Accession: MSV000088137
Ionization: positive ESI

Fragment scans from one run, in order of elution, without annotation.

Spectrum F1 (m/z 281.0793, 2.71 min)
70.066, 100
195.092, 96
94.065, 85
95.049, 79
165.055, 76
165.090, 74
89.060, 73
236.128, 70
72.081, 69
109.065, 69
84.081, 66
239.059, 58
235.145, 55
93.070, 54
123.081, 54
221.118, 54
265.143, 51
71.050, 51
246.114, 51
81.070, 51
264.160, 49
122.060, 49
134.097, 47
135.081, 47
245.154, 46
125.060, 45
116.071, 45
180.103, 44
138.067, 43
166.086, 43
245.082, 42
81.034, 42
263.093, 41
208.134, 40
107.086, 40
117.070, 40

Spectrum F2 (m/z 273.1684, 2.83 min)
273.168, 100
128.107, 13
86.097, 12
86.060, 12
239.128, 10
109.101, 9
221.117, 8
151.112, 8
193.123, 8
211.133, 7
72.081, 6
95.086, 6
101.060, 6
118.086, 5
149.096, 5
121.101, 5
123.081, 5
165.091, 5
99.044, 5
227.164, 5
137.097, 5
109.065, 5
133.102, 5
229.087, 5
256.097, 5
111.081, 5
55.055, 5
107.086, 5
97.065, 5
125.096, 4
183.102, 4
257.139, 4
91.888, 4
99.080, 4
237.281, 4
95.049, 4

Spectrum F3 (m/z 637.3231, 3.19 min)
344.173, 100
343.165, 33
345.176, 20
271.144, 5
637.322, 4
285.160, 3
329.149, 3
180.103, 2
469.257, 2
89.060, 2
133.086, 2
91.890, 2
211.123, 1
512.242, 1
83.086, 1
126.092, 1
55.055, 1
470.261, 1
91.887, 1
585.206, 1

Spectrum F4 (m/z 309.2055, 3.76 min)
309.204, 100
123.081, 32
95.086, 28
107.085, 28
275.201, 27
99.044, 24
125.096, 24
133.101, 21
93.070, 21
99.080, 19
121.101, 19
293.211, 18
85.065, 17
144.081, 16
291.195, 16
81.070, 16
109.065, 15
105.070, 15
127.076, 14
205.122, 14
109.101, 14
145.101, 13
151.112, 13
79.054, 13
273.185, 13
83.049, 13
83.086, 12
119.086, 12
171.117, 11
131.086, 11
155.107, 11
209.154, 11
173.133, 11
123.117, 10
67.055, 10
59.050, 10

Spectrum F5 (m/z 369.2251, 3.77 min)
369.224, 100
101.060, 15
81.070, 14
277.216, 13
95.086, 10
109.065, 10
93.070, 9
109.101, 9
99.080, 9
133.101, 9
147.117, 9
125.096, 9
97.101, 8
81.034, 8
131.086, 8
69.070, 7
85.065, 7
55.055, 7
97.065, 7
142.948, 7
67.055, 7
83.049, 7
299.201, 6
210.083, 6
316.245, 6
127.075, 6
71.050, 6
180.102, 6
123.117, 6
107.086, 6
151.112, 6
70.054, 5
345.119, 5
119.086, 5
91.017, 5
216.794, 5

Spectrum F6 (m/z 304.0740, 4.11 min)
257.065, 100
258.069, 36
285.060, 35
180.102, 19
90.977, 16
286.064, 16
304.074, 10
228.058, 6
246.068, 6
251.201, 5
230.055, 5
81.070, 3
83.086, 3
123.080, 3
193.089, 3
109.101, 3
95.086, 3
133.102, 3
126.092, 2
269.211, 2
247.072, 2
182.018, 2
123.117, 2
135.117, 2
287.068, 2
69.070, 2
149.097, 1
178.971, 1
269.189, 1
71.049, 1
101.060, 1
139.111, 1

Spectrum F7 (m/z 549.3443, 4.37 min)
180.102, 100
257.165, 25
134.097, 20
181.105, 10
258.168, 7
305.186, 3
124.076, 2
245.164, 2
126.091, 2
303.032, 2
150.092, 2
135.100, 2
109.101, 2
427.854, 2
132.081, 2
321.170, 2
466.884, 2
279.233, 2
368.972, 2
77.908, 1
125.870, 1
63.989, 1
73.029, 1
103.131, 1

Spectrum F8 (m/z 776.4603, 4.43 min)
180.102, 100
359.196, 15
484.280, 12
181.106, 8
360.200, 4
126.092, 4
485.284, 4
305.186, 4
303.170, 4
91.889, 3
459.479, 2
484.583, 2
55.055, 2
410.964, 2
133.970, 2
79.030, 2
76.913, 2
96.889, 1

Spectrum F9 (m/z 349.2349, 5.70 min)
349.235, 100
82.945, 14
90.977, 14
91.889, 11
97.065, 9
152.874, 8
125.833, 8
81.070, 7
99.044, 7
179.160, 7
85.007, 7
123.081, 7
53.037, 7
111.987, 7

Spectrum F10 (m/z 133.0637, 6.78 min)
89.002, 100
98.007, 42
86.097, 35
117.960, 31
133.064, 25
90.001, 12
88.004, 6
79.997, 6
65.026, 5
99.006, 5
115.964, 5
91.001, 4
93.045, 4
118.968, 4
101.012, 4
87.100, 3
64.928, 3
92.037, 3
119.957, 3
68.956, 2
68.014, 2

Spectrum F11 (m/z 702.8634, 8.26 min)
226.952, 100
158.964, 53
90.977, 50
362.927, 11
294.939, 4
227.955, 3
430.914, 2
159.967, 1

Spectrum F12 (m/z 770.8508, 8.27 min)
226.952, 100
90.977, 78
158.964, 76
362.926, 10
227.955, 4
294.939, 2
159.968, 2
430.914, 2
91.980, 1
404.023, 1
581.372, 1
616.629, 1
284.266, 1
660.989, 1
751.698, 1

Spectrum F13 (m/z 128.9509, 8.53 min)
87.004, 100
113.964, 61
77.999, 15
84.045, 8
96.009, 7
86.007, 7
88.953, 4
111.969, 3
84.081, 3
112.967, 2
87.055, 1
97.008, 1
72.937, 1
77.001, 1

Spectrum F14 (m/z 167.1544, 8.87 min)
84.960, 100
167.154, 13
102.970, 13
143.997, 5
125.987, 4
120.981, 3
128.020, 3
146.030, 3
109.065, 3
89.060, 2
122.072, 2
81.045, 1
120.081, 1
118.035, 1
123.081, 1
56.965, 1
116.966, 1
